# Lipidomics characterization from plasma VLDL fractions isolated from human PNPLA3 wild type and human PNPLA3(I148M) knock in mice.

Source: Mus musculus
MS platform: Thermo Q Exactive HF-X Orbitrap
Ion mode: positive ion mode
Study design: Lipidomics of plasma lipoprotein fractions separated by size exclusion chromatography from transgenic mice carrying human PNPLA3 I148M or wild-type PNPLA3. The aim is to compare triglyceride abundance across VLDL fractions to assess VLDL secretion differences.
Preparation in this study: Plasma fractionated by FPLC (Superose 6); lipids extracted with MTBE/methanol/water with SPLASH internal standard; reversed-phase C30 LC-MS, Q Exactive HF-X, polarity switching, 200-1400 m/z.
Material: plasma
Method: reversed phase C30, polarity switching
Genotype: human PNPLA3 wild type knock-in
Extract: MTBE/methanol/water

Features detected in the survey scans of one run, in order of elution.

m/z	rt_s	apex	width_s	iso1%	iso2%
886.823	1324	6.3e5	6	61	-
1549.418	1324	5.6e5	4	107	65
631.566	1324	5.5e5	6	-	-
522.508	1324	3.1e5	19	-	-
260.135	1324	3.0e5	14	-	-
649.656	1325	3.7e5	17	-	-
224.850	1325	3.6e5	9	-	-
248.187	1325	3.3e5	14	-	-
624.611	1325	2.7e5	14	-	-
214.090	1325	2.7e5	6	-	-
344.176	1325	2.5e5	6	-	-
601.603	1326	1.0e6	76	58	-
1027.909	1326	4.6e5	11	73	-
226.203	1326	4.6e5	6	-	-
226.210	1326	3.4e5	6	-	-
897.947	1326	3.0e5	9	-	-
566.541	1326	3.0e5	10	-	-
415.211	1327	4.4e5	64	-	-
970.004	1327	4.0e5	11	-	-
670.632	1327	3.4e5	9	-	-
751.633	1327	2.8e5	8	-	-
936.844	1327	1.1e6	7	81	-
719.731	1327	4.5e5	45	-	-
283.225	1327	3.4e5	9	-	-
775.695	1327	3.2e5	9	-	-
577.518	1328	9.6e5	11	53	-
344.228	1328	3.5e5	42	-	-
211.180	1328	3.3e5	14	-	-
858.883	1329	6.5e5	43	-	-
694.690	1329	6.2e5	81	-	-
219.699	1329	5.2e5	5	-	-
517.256	1329	5.2e5	64	-	-
715.708	1329	4.8e5	64	-	-
243.145	1329	3.8e5	32	-	-
231.145	1329	3.5e5	30	-	-
556.442	1329	3.5e5	20	-	-
1072.942	1329	3.5e5	13	-	-
241.096	1329	2.8e5	8	-	-
392.313	1330	5.3e5	62	-	-
725.688	1330	4.8e5	64	-	-
687.675	1330	3.9e5	26	-	-
207.160	1330	3.1e5	14	-	-
285.167	1330	2.6e5	6	-	-
982.878	1331	8.0e5	6	-	-
771.671	1331	5.7e5	62	-	-
817.817	1331	4.5e5	59	-	-
757.693	1331	4.3e5	58	-	-
999.979	1331	3.8e5	23	-	-
455.377	1331	3.7e5	41	-	-
645.632	1331	3.0e5	22	-	-
266.173	1331	3.0e5	34	-	-
714.659	1331	2.8e5	11	-	-
830.802	1332	3.9e5	36	-	-
223.117	1332	3.4e5	18	-	-
481.444	1332	3.3e5	12	-	-
203.139	1332	3.1e5	7	-	-
923.840	1333	1.0e6	6	72	-
1039.896	1333	4.4e5	5	84	-
319.173	1333	4.0e5	60	-	-
610.596	1333	3.9e5	51	-	-
970.785	1333	3.5e5	6	-	-
966.852	1333	3.5e5	4	-	-
857.757	1333	1.1e6	6	76	51
579.535	1333	1.1e6	9	52	-
551.503	1333	6.1e5	6	-	-
648.630	1333	4.1e5	26	-	-
1077.160	1333	3.5e5	13	-	-
494.477	1333	3.2e5	8	-	-
215.079	1334	4.5e5	63	-	-
814.715	1334	4.1e5	54	-	-
559.556	1334	2.8e5	7	-	-
390.298	1334	2.8e5	16	-	-
679.576	1335	8.0e5	62	-	-
556.443	1335	3.6e5	11	-	-
231.135	1335	3.5e5	8	-	-
272.155	1335	3.1e5	13	-	-
755.678	1335	2.7e5	11	-	-
214.130	1335	2.7e5	15	-	-
582.564	1335	2.7e5	15	-	-
269.172	1335	2.5e5	12	-	-
774.790	1336	9.3e5	123	-	-
969.885	1336	3.8e5	13	-	-
226.174	1336	3.2e5	11	-	-
761.754	1337	6.8e5	77	-	-
955.953	1337	5.5e5	85	-	-
1068.078	1337	5.4e5	62	-	-
743.678	1337	4.1e5	14	-	-
766.719	1337	4.1e5	34	-	-
730.660	1337	3.7e5	21	-	-
745.698	1337	3.7e5	6	-	-
860.765	1337	3.6e5	15	-	-
1010.069	1337	3.5e5	16	-	-
881.947	1337	3.5e5	10	-	-
261.132	1337	3.2e5	24	-	-
634.635	1337	3.1e5	11	-	-
239.080	1337	2.8e5	18	-	-
503.494	1337	2.7e5	15	-	-
319.284	1337	2.7e5	10	-	-
246.101	1337	2.5e5	7	-	-
723.513	1338	4.1e5	19	-	-
739.704	1338	3.8e5	36	-	-
329.005	1338	3.6e5	33	-	-
970.881	1339	4.9e5	8	-	-
803.825	1339	2.9e5	5	-	-
266.147	1339	2.6e5	11	-	-
371.277	1340	6.2e5	63	-	-
886.824	1340	5.3e5	4	-	-
522.509	1340	3.0e5	27	-	-
942.851	1341	4.4e5	4	-	-
1182.183	1341	3.7e5	9	-	-
540.448	1341	3.3e5	29	-	-
897.796	1341	7.1e5	5	82	-
678.665	1341	4.7e5	54	-	-
204.117	1341	3.5e5	13	-	-
354.337	1341	3.0e5	19	-	-
1124.140	1341	3.0e5	9	-	-
283.225	1341	2.6e5	5	-	-
293.270	1341	2.4e5	9	-	-
1056.043	1342	5.2e5	60	-	-
1069.082	1342	4.5e5	38	-	-
939.852	1342	4.0e5	7	-	-
1009.062	1342	3.4e5	19	-	-
670.632	1342	2.9e5	14	-	-
213.098	1343	3.9e5	64	-	-
762.758	1344	4.1e5	42	-	-
214.130	1344	2.7e5	7	-	-
294.155	1344	2.5e5	5	-	-
925.977	1345	3.4e5	26	-	-
659.602	1345	3.3e5	14	-	-
981.865	1345	3.2e5	8	-	-
537.525	1346	6.4e5	9	47	-
960.885	1346	5.9e5	6	-	-
982.878	1346	5.2e5	7	-	-
425.366	1346	2.5e5	10	-	-
746.759	1347	1.2e6	107	-	-
810.791	1347	7.9e5	5	-	-
880.943	1347	4.5e5	61	-	-
229.166	1347	2.6e5	4	-	-
565.558	1348	8.3e5	6	-	-
589.556	1348	5.4e5	5	-	-
743.678	1348	3.8e5	24	-	-
759.673	1349	8.6e5	62	-	-
1003.902	1349	4.7e5	5	-	-
1077.161	1349	3.8e5	19	104	-
241.129	1349	3.6e5	15	-	-
982.038	1349	3.6e5	8	-	-
802.821	1349	8.5e5	120	-	-
645.631	1349	3.5e5	6	-	-
209.154	1349	3.4e5	30	-	-
986.891	1350	7.0e5	17	-	-
760.756	1350	4.9e5	59	-	-
207.160	1350	3.3e5	13	-	-
344.176	1350	2.9e5	21	-	-
862.873	1350	2.6e5	5	-	-
259.140	1350	2.5e5	17	-	-
260.135	1350	2.4e5	4	-	-
964.866	1351	1.0e6	7	81	-
732.724	1351	6.7e5	101	-	-
914.855	1351	6.2e5	6	-	-
956.865	1351	5.9e5	5	69	-
769.692	1351	4.9e5	54	-	-
970.882	1351	4.7e5	4	-	-
723.512	1351	3.9e5	12	-	-
207.085	1351	3.7e5	24	-	-
981.030	1351	3.3e5	11	-	-
554.534	1351	2.7e5	9	-	-
927.922	1352	4.7e5	56	-	-
1057.046	1352	3.9e5	39	-	-
256.175	1352	3.5e5	20	-	-
659.680	1352	3.1e5	7	-	-
1000.983	1352	2.9e5	14	-	-
231.135	1352	2.6e5	11	-	-
977.886	1353	5.9e5	5	63	-
752.521	1353	5.3e5	64	-	-
577.569	1353	4.9e5	134	-	-
911.806	1353	4.3e5	4	-	-
675.705	1353	3.9e5	29	-	-
755.678	1353	3.6e5	14	-	-
272.155	1353	3.5e5	8	-	-
594.571	1353	2.9e5	14	-	-
566.540	1353	2.8e5	10	-	-
341.111	1353	2.7e5	18	-	-
211.181	1353	2.7e5	9	-	-
341.266	1353	2.3e5	7	-	-
1124.140	1354	4.5e5	14	-	-
680.638	1354	3.3e5	11	-	-
1049.132	1355	5.7e5	37	-	-
789.785	1355	5.6e5	89	-	-
1183.187	1355	4.5e5	23	-	-
775.695	1355	3.9e5	11	-	-
939.012	1355	2.9e5	11	-	-
1027.913	1355	2.6e5	12	-	-
729.658	1356	9.4e5	214	-	-
746.659	1356	9.0e5	64	-	-
885.911	1356	7.6e5	103	-	-
983.983	1356	6.7e5	134	59	-
1014.998	1356	4.7e5	40	-	-
266.173	1356	3.5e5	21	-	-
587.588	1356	3.3e5	6	-	-
739.704	1356	3.3e5	17	-	-
751.633	1356	2.8e5	14	-	-
214.130	1356	2.7e5	8	-	-
283.224	1356	2.6e5	10	-	-
702.731	1357	9.1e5	140	-	-
857.880	1357	8.9e5	121	-	-
913.942	1357	6.0e5	63	74	-
269.065	1357	4.8e5	59	-	-
680.579	1357	3.9e5	55	-	-
989.862	1357	3.5e5	11	-	-
299.110	1357	3.4e5	19	-	-
1211.217	1357	3.3e5	11	-	-
430.364	1357	2.8e5	7	-	-
726.611	1357	4.5e5	56	-	-
773.731	1357	3.8e5	39	-	-
1067.934	1357	3.6e5	7	-	-
351.330	1357	2.6e5	17	-	-
376.318	1358	6.4e5	84	-	-
761.672	1358	5.0e5	61	-	-
1112.105	1358	4.8e5	41	-	-
885.789	1358	4.6e5	4	-	-
951.871	1358	4.5e5	3	-	-
1013.019	1358	4.4e5	59	-	-
315.178	1358	3.8e5	9	-	-
999.979	1358	3.7e5	28	-	-
659.602	1358	3.5e5	11	-	-
1072.943	1358	3.4e5	19	-	-
300.202	1358	3.0e5	4	-	-
755.775	1358	2.4e5	7	-	-
946.880	1359	7.4e5	22	62	-
1072.062	1359	5.0e5	182	-	-
213.110	1359	4.0e5	39	-	-
734.728	1359	3.6e5	7	-	-
814.857	1360	5.1e5	139	-	-
722.721	1360	4.8e5	63	-	-
644.654	1360	3.2e5	13	-	-
658.510	1360	3.2e5	12	-	-
740.703	1360	3.1e5	11	-	-
679.635	1361	5.5e5	213	-	-
770.692	1361	5.1e5	65	-	-
406.329	1361	4.5e5	64	-	-
333.188	1361	4.2e5	59	-	-
881.945	1361	3.7e5	7	-	-
860.765	1361	3.7e5	19	-	-
685.436	1361	3.6e5	19	-	-
231.145	1361	3.5e5	28	-	-
256.176	1361	3.4e5	11	-	-
250.178	1362	1.0e6	63	-	-
285.131	1362	9.4e5	65	-	-
255.106	1362	8.6e5	64	-	-
785.689	1362	8.4e5	63	-	-
310.235	1362	7.9e5	25	-	-
273.167	1362	7.9e5	115	-	-
875.752	1362	7.2e5	61	-	-
223.117	1362	4.1e5	15	-	-
998.034	1362	3.9e5	11	-	-
1210.217	1362	3.4e5	7	-	-
971.007	1362	3.4e5	12	-	-
233.079	1362	3.0e5	34	-	-
469.393	1362	3.0e5	8	-	-
954.009	1362	2.9e5	6	-	-
542.427	1362	2.5e5	5	-	-
942.886	1363	6.4e5	4	-	-
1294.993	1363	6.1e5	11	81	54
982.037	1363	3.7e5	7	-	-
1096.109	1364	4.8e5	54	-	-
232.112	1364	3.5e5	10	-	-
743.739	1364	3.2e5	12	-	-
914.855	1365	6.4e5	4	-	-
214.090	1365	3.3e5	9	-	-
260.135	1365	2.5e5	5	-	-
829.849	1366	1.0e6	127	-	-
512.301	1366	4.5e5	114	-	-
455.377	1366	3.1e5	4	-	-
393.320	1367	7.7e5	90	-	-
281.122	1367	6.3e5	215	-	-
706.697	1367	4.3e5	75	-	-
664.645	1367	4.0e5	39	-	-
300.202	1367	3.8e5	4	-	-
973.899	1367	3.6e5	10	-	-
223.192	1367	3.5e5	10	-	-
785.822	1368	1.0e6	139	61	-
841.885	1368	8.1e5	79	-	-
224.849	1368	7.9e5	6	-	-
733.725	1368	7.7e5	10	-	-
637.624	1368	7.6e5	18	-	-
638.627	1368	7.1e5	52	-	-
279.093	1368	6.1e5	32	-	-
271.227	1368	6.1e5	22	-	-
657.666	1368	5.5e5	87	-	-
549.482	1368	5.4e5	20	-	-
219.086	1368	4.9e5	10	-	-
203.139	1368	4.8e5	13	-	-
681.595	1368	4.6e5	79	-	-
409.255	1368	4.5e5	220	-	-
269.197	1368	4.3e5	17	-	-
283.213	1368	3.8e5	9	-	-
291.253	1368	3.3e5	5	-	-
211.096	1368	2.7e5	8	-	-
521.505	1369	1.1e6	220	40	-
386.378	1369	1.1e6	4	-	-
217.195	1369	1.0e6	5	-	-
395.350	1369	9.9e5	239	-	-
759.752	1369	9.8e5	11	-	-
282.279	1369	9.7e5	12	-	-
313.288	1369	9.0e5	4	-	-
718.647	1369	8.7e5	15	-	-
239.127	1369	8.6e5	10	-	-
713.656	1369	8.0e5	10	38	-
333.323	1369	7.8e5	5	-	-
261.258	1369	7.5e5	5	-	-
658.651	1369	7.5e5	4	-	-
746.715	1369	7.3e5	7	-	-
481.443	1369	7.1e5	7	-	-
231.159	1369	6.5e5	13	-	-
549.537	1369	6.1e5	96	-	-
1154.153	1369	5.8e5	38	-	-
245.226	1369	5.7e5	5	-	-
209.154	1369	5.7e5	14	-	-
333.585	1369	4.9e5	4	-	-
285.258	1369	4.9e5	5	-	-
425.365	1369	4.2e5	7	-	-
268.102	1369	4.1e5	217	-	-
674.620	1369	3.9e5	3	-	-
280.097	1369	3.4e5	13	-	-
249.170	1369	3.1e5	8	-	-
565.536	1370	1.1e6	19	45	-
303.180	1370	1.1e6	10	-	-
244.191	1370	1.1e6	90	-	-
629.635	1370	1.1e6	14	47	-
333.300	1370	1.1e6	10	-	-
593.568	1370	1.0e6	10	-	-
649.631	1370	1.0e6	47	40	-
226.180	1370	1.0e6	21	-	-
352.321	1370	1.0e6	13	-	-
1995.926	1370	1.0e6	7	116	52
1099.092	1370	9.4e5	183	-	-
621.600	1370	8.9e5	95	48	-
268.014	1370	7.5e5	183	-	-
667.662	1370	7.4e5	27	-	-
663.641	1370	7.3e5	128	-	-
1331.312	1370	7.1e5	6	-	-
671.681	1370	6.8e5	84	-	-
205.195	1370	6.8e5	5	-	-
333.573	1370	6.7e5	4	-	-
419.315	1370	6.7e5	9	-	-
270.243	1370	6.6e5	11	-	-
350.298	1370	6.1e5	30	-	-
354.337	1370	5.6e5	14	-	-
648.630	1370	5.6e5	13	-	-
750.753	1370	5.5e5	57	-	-
869.915	1370	5.4e5	112	58	-
972.895	1370	5.3e5	14	-	-
221.226	1370	5.1e5	4	-	-
686.656	1370	4.9e5	10	-	-
815.815	1370	4.8e5	14	-	-
1182.184	1370	4.7e5	68	-	-
400.321	1370	4.7e5	16	-	-
477.478	1370	4.7e5	12	-	-
554.533	1370	4.6e5	14	-	-
556.442	1370	4.6e5	28	-	-
319.284	1370	4.0e5	20	-	-
229.166	1370	3.8e5	30	-	-
1128.123	1370	3.7e5	33	-	-
1097.113	1370	3.7e5	22	-	-
340.333	1370	3.7e5	8	-	-
1989.964	1371	1.0e6	4	-	-
437.361	1371	9.4e5	9	-	-
1325.276	1371	7.8e5	4	-	-
265.091	1371	5.5e5	147	-	-
290.234	1371	5.2e5	10	-	-
332.149	1371	5.1e5	9	-	-
381.149	1371	4.9e5	161	-	-
283.080	1371	4.7e5	183	-	-
450.337	1371	4.6e5	5	-	-
327.008	1371	4.5e5	58	-	-
778.784	1371	3.9e5	50	-	-
309.228	1371	3.9e5	56	-	-
204.117	1371	3.9e5	21	-	-
236.187	1371	1.2e6	11	-	-
493.473	1371	1.0e6	186	-	-
1043.029	1371	9.3e5	198	53	-
813.854	1371	8.2e5	98	-	-
227.212	1371	6.6e5	20	-	-
231.093	1371	6.5e5	16	-	-
1319.234	1371	6.1e5	3	-	-
288.253	1371	6.0e5	98	-	-
224.846	1371	5.7e5	15	-	-
1331.234	1371	5.6e5	4	-	-
392.287	1371	5.0e5	10	-	-
261.242	1371	4.8e5	9	-	-
421.352	1371	4.0e5	91	-	-
734.729	1371	3.8e5	32	-	-
241.096	1371	3.0e5	9	-	-
565.558	1372	1.1e6	10	49	-
643.650	1372	7.9e5	116	-	-
278.269	1372	4.9e5	10	-	-
817.817	1372	4.7e5	42	-	-
610.596	1372	4.3e5	35	-	-
582.565	1372	4.2e5	24	-	-
595.524	1372	4.1e5	7	-	-
